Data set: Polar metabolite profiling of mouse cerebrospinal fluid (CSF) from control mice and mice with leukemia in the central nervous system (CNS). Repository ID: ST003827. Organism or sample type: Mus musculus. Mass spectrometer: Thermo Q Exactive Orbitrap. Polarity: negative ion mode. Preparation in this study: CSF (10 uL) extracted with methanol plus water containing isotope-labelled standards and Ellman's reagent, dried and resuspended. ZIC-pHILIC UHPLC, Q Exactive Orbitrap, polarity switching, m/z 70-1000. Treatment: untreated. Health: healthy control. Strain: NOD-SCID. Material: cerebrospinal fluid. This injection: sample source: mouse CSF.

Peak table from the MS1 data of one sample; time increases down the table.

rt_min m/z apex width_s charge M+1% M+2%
12.71 357.047 4.8e5 19 - - -
12.74 257.030 7.1e5 15 - - -
12.74 410.095 6.1e5 23 - - -
12.75 461.058 2.0e6 13 1 20 -
12.76 99.009 4.3e6 40 - - -
12.76 304.032 1.4e6 12 - - -
12.76 197.979 1.2e6 26 - - -
12.76 201.004 1.2e6 13 - - -
12.76 289.020 1.0e6 21 - - -
12.76 270.992 9.6e5 18 - - -
12.76 260.041 5.0e5 11 - - -
12.76 171.030 4.5e5 66 - - -
12.78 387.058 1.3e6 13 1 16 -
12.78 372.058 5.9e5 13 - - -
12.79 349.042 2.7e6 16 - - -
12.82 219.015 4.4e6 11 1 9 -
12.82 297.026 1.1e6 14 - - -
12.82 197.979 7.9e5 26 - - -
12.82 154.004 6.4e5 15 - - -
12.82 153.991 5.0e5 10 - - -
12.84 317.052 8.4e5 21 - - -
12.84 339.047 5.8e5 15 - - -
12.84 135.036 5.4e5 11 - - -
12.87 331.031 2.0e6 14 1 17 -
12.87 141.019 1.0e6 113 - - -
12.90 362.993 1.8e6 3 1 12 81
12.90 426.938 1.7e6 3 1 19 8
12.90 257.982 1.4e6 4 - - -
12.90 265.020 7.0e5 13 - - -
12.90 512.956 6.7e5 9 - - -
12.90 134.994 5.1e5 23 - - -
12.90 295.885 5.0e5 11 - - -
12.92 96.970 4.3e6 21 - - -
12.95 221.031 6.2e5 22 - - -
12.98 117.019 3.9e6 8 - - -
12.98 278.980 5.1e5 11 - - -
13.00 259.010 6.4e5 34 1 14 -
13.00 135.025 5.4e5 19 - - -
13.02 261.025 1.3e6 33 - - -
13.03 257.982 2.0e6 3 - - -
13.03 512.955 1.9e6 3 1 20 6
13.03 321.001 1.0e6 308 - - -
13.03 426.938 8.2e5 4 - - -
13.03 259.985 6.8e5 4 - - -
13.03 256.955 6.6e5 15 - - -
13.06 118.987 7.5e5 19 - - -
13.06 112.988 5.3e5 16 - - -
13.06 197.996 4.8e5 18 - - -
13.09 237.008 1.1e6 12 - - -
13.09 204.034 6.4e5 13 - - -
13.09 216.015 5.0e5 24 - - -
13.11 137.036 5.0e5 211 - - -
13.14 248.024 9.1e5 13 - - -
13.17 235.010 3.9e6 12 - - -
13.17 273.025 1.6e6 15 - - -
13.17 353.037 7.5e5 16 - - -
13.17 309.047 6.5e5 27 - - -
13.17 320.063 6.2e5 13 - - -
13.17 362.045 4.6e5 12 - - -
13.17 276.073 4.6e5 11 - - -
13.17 306.010 4.5e5 6 - - -
13.19 99.009 3.2e6 152 - - -
13.22 239.020 2.8e6 11 1 12 -
13.22 361.042 2.6e6 13 - - -
13.22 145.098 2.0e6 18 - - -
13.22 301.021 1.3e6 17 - - -
13.25 257.982 2.1e6 3 - - -
13.25 304.996 1.6e6 3 - - -
13.25 271.010 1.4e6 17 1 12 -
13.25 512.956 9.6e5 6 - - -
13.25 259.985 7.6e5 6 - - -
13.25 197.009 5.7e5 15 - - -
13.25 351.038 5.4e5 5 - - -
13.25 479.069 4.7e5 18 - - -
13.27 321.047 5.8e5 21 - - -
13.27 96.970 4.3e6 65 - - -
13.27 308.034 1.7e6 18 - - -
13.27 219.015 1.4e6 13 - - -
13.29 278.024 8.8e5 11 1 19 -
13.30 231.015 5.7e6 13 1 10 -
13.30 159.030 4.0e6 15 1 8 -
13.30 275.041 2.4e6 13 - - -
13.30 372.058 8.6e5 12 1 20 -
13.30 190.008 5.8e5 15 - - -
13.30 243.015 5.6e5 26 - - -
13.30 330.047 5.2e5 26 1 7 -
13.32 426.938 3.4e6 3 1 17 14
13.32 362.994 3.2e6 3 1 15 73
13.32 275.013 1.7e6 3 1 13 -
13.33 228.999 5.0e5 18 - - -
13.35 257.982 3.9e6 3 - - -
13.35 259.985 1.4e6 4 - - -
13.35 276.987 1.1e6 4 - - -
13.35 185.009 4.6e5 35 - - -
13.35 260.993 4.6e5 5 - - -
13.38 245.030 5.1e6 13 1 10 -
13.38 204.999 1.7e6 15 - - -
13.38 345.047 6.6e5 21 - - -
13.38 197.978 4.7e5 18 - - -
13.38 279.036 4.6e5 19 - - -
13.41 169.014 8.3e5 23 - - -
13.46 213.004 7.2e5 19 - - -
13.46 345.011 4.7e5 16 1 21 7
13.46 393.069 4.5e5 26 - - -
13.49 95.980 7.3e5 308 - - -
13.52 143.976 2.8e6 15 - - -
13.54 289.021 5.7e6 12 1 11 -
13.54 126.020 1.7e6 27 - - -
13.54 265.020 1.2e6 15 1 13 -
13.54 341.052 1.1e6 13 1 18 -
13.56 391.053 1.0e6 24 1 15 -
13.57 198.004 3.0e6 61 - - -
13.57 303.036 1.6e6 16 - - -
13.57 333.047 8.2e5 19 1 5 -
13.57 215.997 7.9e5 18 - - -
13.57 187.025 5.9e5 32 - - -
13.57 315.036 5.8e5 33 - - -
13.57 259.046 4.6e5 19 - - -
13.59 306.986 4.6e6 3 1 12 9
13.59 362.994 3.5e6 3 1 16 64
13.59 426.938 3.1e6 3 1 17 13
13.59 275.013 1.9e6 3 1 12 -
13.59 257.982 1.2e6 5 - - -
13.68 127.004 4.5e6 34 1 5 -
13.68 131.083 1.8e6 19 - - -
13.68 405.080 6.2e5 15 - - -
13.70 89.024 4.7e6 217 - - -
13.70 431.048 4.5e5 66 1 10 -
13.73 183.113 2.6e6 19 - - -
13.79 306.986 5.7e6 3 1 10 10
13.79 362.994 3.9e6 3 1 13 57
13.79 257.982 2.8e6 4 - - -
13.79 426.938 2.6e6 3 1 15 12
13.79 275.013 2.5e6 3 1 11 -
13.79 259.985 7.2e5 4 - - -
13.81 287.005 1.1e6 16 1 13 -
13.81 419.048 8.7e5 33 1 18 -
13.84 76.970 7.8e5 325 - - -
13.84 140.983 4.9e5 13 - - -
13.87 257.030 6.8e5 29 1 3 -
13.89 335.063 6.5e5 19 1 18 -
13.89 343.031 9.9e5 44 - - -
13.89 317.016 7.5e5 45 - - -
13.89 157.014 6.9e5 15 - - -
13.89 237.125 5.9e5 233 - - -
13.95 231.015 1.4e6 16 - - -
13.95 334.042 6.2e5 15 - - -
13.95 437.058 5.5e5 19 - - -
13.95 321.047 4.9e5 13 1 5 -
13.97 283.010 6.7e5 21 - - -
13.99 362.994 1.6e6 3 - - -
13.99 426.938 1.4e6 3 - - -
14.00 218.031 8.1e5 11 - - -
14.00 146.046 6.6e5 58 - - -
14.03 359.026 1.1e6 16 - - -
14.03 313.004 9.4e5 130 - - -
14.03 308.026 5.1e5 14 - - -
14.03 96.977 5.1e5 298 - - -
14.05 255.015 1.1e6 13 1 10 -
14.05 225.004 6.3e5 29 - - -
14.11 362.994 2.5e6 5 1 15 72
14.11 275.013 1.9e6 6 - - -
14.11 257.982 1.8e6 4 1 14 20
14.11 152.989 6.4e5 8 - - -
14.11 335.026 4.8e5 42 1 5 -
14.13 306.986 3.9e6 10 - - -
14.13 426.938 1.7e6 5 1 17 12
14.22 163.113 4.7e5 301 - - -
14.22 315.047 4.5e5 13 - - -
14.27 259.010 9.1e5 21 1 10 -
14.30 273.025 1.6e6 17 - - -
14.33 362.994 2.3e6 3 - - -
14.33 257.982 9.7e5 4 - - -
14.33 397.965 5.5e5 3 - - -
14.33 329.052 4.6e5 74 - - -
14.35 173.009 2.0e6 18 - - -
14.35 360.058 1.6e6 11 1 13 1
14.35 370.042 7.1e5 18 - - -
14.35 228.999 6.3e5 13 - - -
14.40 389.037 4.9e5 32 - - -
14.41 285.026 5.9e5 69 1 12 -
14.43 362.994 2.2e6 4 1 14 72
14.43 426.938 1.8e6 4 1 16 14
14.43 275.013 1.7e6 4 1 13 -
14.43 257.982 8.4e5 5 - - -
14.43 197.009 8.0e5 23 - - -
14.43 307.989 5.2e5 3 - - -
14.43 259.985 4.9e5 4 - - -
14.46 227.020 3.3e6 31 - - -
14.57 319.031 2.6e6 15 1 14 1
14.60 271.010 1.5e6 31 - - -
14.60 289.020 9.8e5 21 1 13 -
14.60 116.929 7.2e5 70 - - -
14.62 112.937 2.5e6 42 - - -
14.62 194.906 2.5e6 122 - - -
14.68 287.005 7.3e5 17 1 13 -
14.75 291.036 4.6e5 13 - - -
14.76 112.937 4.2e6 15 - - -
14.76 75.009 2.9e6 36 - - -
14.76 299.005 1.6e6 16 1 13 -
14.78 145.014 5.5e6 15 - - -
14.80 562.973 5.4e5 28 1 24 -
14.81 149.009 7.0e5 13 - - -
14.95 325.021 4.9e5 17 - - -
14.97 272.883 7.9e5 93 - - -
15.00 228.999 8.7e5 12 - - -
15.11 364.992 1.7e6 6 1 17 12
15.11 426.938 1.2e6 6 1 17 12
15.11 257.982 6.9e5 4 - - -
15.11 166.054 6.3e5 296 - - -
15.11 313.020 6.0e5 16 - - -
15.16 123.999 3.0e6 50 - - -
15.19 96.970 3.0e6 41 - - -
15.19 91.040 5.2e5 296 - - -
15.24 335.026 1.5e6 11 - - -
15.24 381.988 1.1e6 15 - - -
15.24 419.048 4.8e5 22 - - -
15.27 145.014 4.8e6 11 - - -
15.38 88.004 1.6e6 8 - - -
15.41 145.014 4.7e6 6 - - -
15.41 213.999 6.2e5 60 - - -
15.41 304.998 5.9e5 17 - - -
15.49 75.009 2.3e6 21 - - -
15.49 153.992 4.7e5 10 - - -
15.52 88.004 1.5e6 26 - - -
15.54 147.030 4.8e6 97 - - -
15.54 378.989 2.2e6 18 1 19 -
15.60 412.955 8.9e5 19 - - -
15.62 411.999 9.5e5 15 - - -
15.71 381.971 1.1e6 26 1 15 -
15.71 445.952 4.6e5 21 - - -
15.78 444.948 2.6e6 21 - - -
15.81 245.954 7.0e5 22 - - -
15.89 141.002 3.8e6 19 1 6 -
15.89 245.039 1.4e6 354 - - -
15.89 184.992 1.1e6 19 - - -
15.92 231.992 5.1e5 16 - - -
16.03 96.970 2.9e6 83 - - -
16.03 99.009 1.6e6 24 - - -
16.08 275.013 5.0e6 3 1 16 5
16.08 145.014 5.0e6 23 - - -
16.08 257.982 3.7e6 3 - - -
16.08 88.988 3.0e6 15 - - -
16.08 123.999 2.9e6 32 - - -
16.08 259.985 1.5e6 3 - - -
16.08 276.988 9.5e5 3 - - -
16.08 152.989 8.8e5 6 - - -
16.08 333.019 8.5e5 3 - - -
16.08 416.948 8.1e5 4 - - -
16.08 350.976 7.3e5 5 1 10 -
16.08 118.999 6.6e5 67 - - -
16.08 269.039 4.8e5 4 - - -
16.08 260.993 4.6e5 4 - - -
16.14 214.984 8.3e5 15 - - -
16.19 75.009 2.1e6 18 - - -
16.22 129.019 4.5e6 62 - - -
16.22 99.009 1.6e6 28 - - -
16.27 395.969 3.2e6 3 - - -
16.27 426.938 1.5e6 3 1 16 11
16.27 257.982 5.7e5 3 - - -
16.30 241.036 5.4e5 54 - - -
16.44 106.996 5.1e6 52 - - -
16.44 145.014 4.2e6 36 - - -
16.44 120.067 1.5e6 309 - - -
16.46 88.988 2.6e6 16 - - -
16.46 117.019 2.1e6 33 - - -
16.46 88.004 1.4e6 15 - - -
16.46 101.024 9.3e5 144 - - -
16.49 137.036 4.8e5 26 - - -
16.54 257.982 5.0e6 3 1 12 8
16.54 364.991 1.8e6 3 1 16 9
16.54 259.985 1.5e6 3 - - -
16.54 426.938 1.4e6 3 1 15 12
16.54 152.989 8.9e5 6 - - -
16.54 350.976 8.4e5 3 1 17 -
16.54 138.986 7.8e5 6 - - -
16.54 276.988 7.7e5 5 - - -
16.54 416.948 7.5e5 5 - - -
16.60 88.988 2.5e6 21 - - -
16.63 75.009 2.1e6 15 - - -
16.63 231.974 8.6e5 18 - - -
16.65 120.067 1.5e6 20 - - -
16.65 172.958 1.3e6 125 - - -
16.65 137.036 4.7e5 8 - - -
16.71 94.993 5.5e5 146 - - -
16.76 251.016 6.0e5 9 - - -
16.82 136.033 1.4e6 26 - - -
16.84 123.056 9.1e5 144 - - -
16.84 127.999 5.7e5 11 - - -
16.87 128.035 4.6e6 18 - - -
16.92 80.965 9.6e5 19 - - -
16.92 127.004 8.1e5 18 - - -
16.92 137.036 4.8e5 10 - - -
17.02 416.948 8.2e5 4 - - -
17.03 219.969 1.1e6 22 - - -
17.06 96.988 3.5e6 8 - - -
17.06 182.923 9.4e5 27 - - -
17.06 259.961 5.5e5 13 - - -
17.08 392.855 1.5e6 32 - - -
17.08 162.953 1.3e6 10 - - -
17.08 171.960 7.1e5 46 - - -
17.11 498.819 6.9e5 16 - - -
17.11 394.853 6.5e5 15 - - -
17.11 188.956 5.9e5 21 - - -
17.11 248.895 5.7e5 25 - - -
17.11 162.969 5.5e5 11 - - -
17.14 180.926 2.6e6 38 - - -
17.14 246.898 2.1e6 23 - - -
17.14 277.925 9.9e5 35 - - -
17.14 157.012 5.6e5 21 - - -
17.16 120.067 2.6e6 24 - - -
17.16 129.019 2.5e6 6 - - -
17.16 286.891 2.3e6 29 - - -
17.16 352.863 1.9e6 25 - - -
17.16 84.991 9.7e5 44 - - -
17.16 288.888 8.0e5 22 - - -
17.16 140.934 6.3e5 30 - - -
17.16 284.958 4.5e5 3 - - -
17.18 225.969 4.5e5 19 - - -
17.19 145.984 5.5e6 48 - - -
17.19 348.388 4.0e6 33 - - -
17.19 189.943 2.0e6 41 - - -
17.19 228.923 1.4e6 34 - - -
17.19 162.967 1.3e6 35 - - -
17.19 760.757 1.3e6 22 - - -
17.19 246.942 1.1e6 13 - - -
17.19 294.890 6.9e5 35 - - -
17.19 123.971 6.9e5 40 - - -
17.19 124.972 6.1e5 16 - - -
17.19 185.976 5.6e5 21 - - -
17.19 984.177 5.2e5 6 - - -
17.19 564.792 4.6e5 19 - - -
17.22 272.922 5.8e6 38 - - -
17.22 164.964 2.0e6 48 - - -
17.22 150.963 1.3e6 52 - - -
17.22 873.383 1.1e6 19 - - -
17.22 400.896 9.0e5 34 - - -
17.22 156.955 7.8e5 32 - - -
17.22 168.962 5.8e5 48 - - -
17.22 655.291 5.1e5 19 2 57 -
17.22 402.372 5.0e5 4 - - -
17.22 270.942 4.9e5 25 - - -
17.23 294.921 9.1e5 40 - - -
17.24 190.955 4.0e6 44 - - -
17.24 897.708 3.9e6 24 - - -
17.24 336.901 2.5e6 38 - - -
17.24 348.888 2.5e6 32 - - -
17.24 230.936 2.5e6 41 - - -
17.24 654.790 2.2e6 26 1 13 -
17.24 163.964 2.2e6 44 - - -
17.24 719.266 1.4e6 24 - - -
17.24 270.929 1.4e6 30 - - -
17.24 400.841 1.2e6 34 - - -
17.24 772.250 1.2e6 22 2 86 -
17.24 866.723 1.1e6 29 - - -
17.24 378.887 1.1e6 30 - - -
17.24 134.973 1.1e6 46 - - -
17.24 334.876 1.1e6 39 - - -
17.24 878.214 9.9e5 24 - - -
17.24 860.051 9.6e5 24 - - -
17.24 895.372 9.6e5 21 - - -
17.24 767.418 9.4e5 21 - - -
17.24 749.766 9.3e5 13 - - -
17.24 220.919 8.6e5 33 - - -
17.24 601.806 8.3e5 19 - - -
17.24 183.984 7.9e5 24 - - -
17.24 931.193 7.7e5 13 - - -
17.24 101.989 7.6e5 48 - - -
17.24 574.821 7.2e5 27 - - -
17.24 74.962 6.7e5 19 - - -
17.24 354.860 6.5e5 21 - - -
17.24 873.717 6.0e5 10 - - -
17.24 919.701 5.7e5 13 - - -
17.24 417.895 4.8e5 14 - - -
17.26 652.792 5.3e6 32 - - -
17.26 394.966 5.1e6 3 1 13 9
17.26 362.892 2.7e6 38 - - -
17.26 402.884 2.3e6 38 - - -
17.26 686.281 1.5e6 20 - - -
17.26 416.947 1.4e6 4 - - -
17.26 311.930 1.3e6 19 - - -
17.26 692.786 1.2e6 31 - - -
17.26 456.940 1.1e6 5 - - -
17.26 335.398 5.7e5 14 - - -
17.26 259.985 4.9e5 5 - - -
17.27 314.900 5.2e6 34 1 5 -
17.27 484.851 4.9e6 34 - - -
17.27 844.727 4.9e6 25 - - -
17.27 480.853 4.8e6 33 1 5 4
17.27 908.712 4.3e6 29 1 16 -
17.27 453.851 3.8e6 29 - - -
17.27 758.758 3.4e6 30 - - -
17.27 124.002 3.2e6 48 - - -
17.27 526.828 2.9e6 24 - - -
17.27 402.873 2.7e6 38 - - -
17.27 864.723 2.7e6 30 - - -
17.27 950.692 2.1e6 17 - - -
17.27 560.318 1.7e6 24 2 73 -
17.27 271.938 1.6e6 19 - - -
17.27 719.768 1.6e6 29 - - -
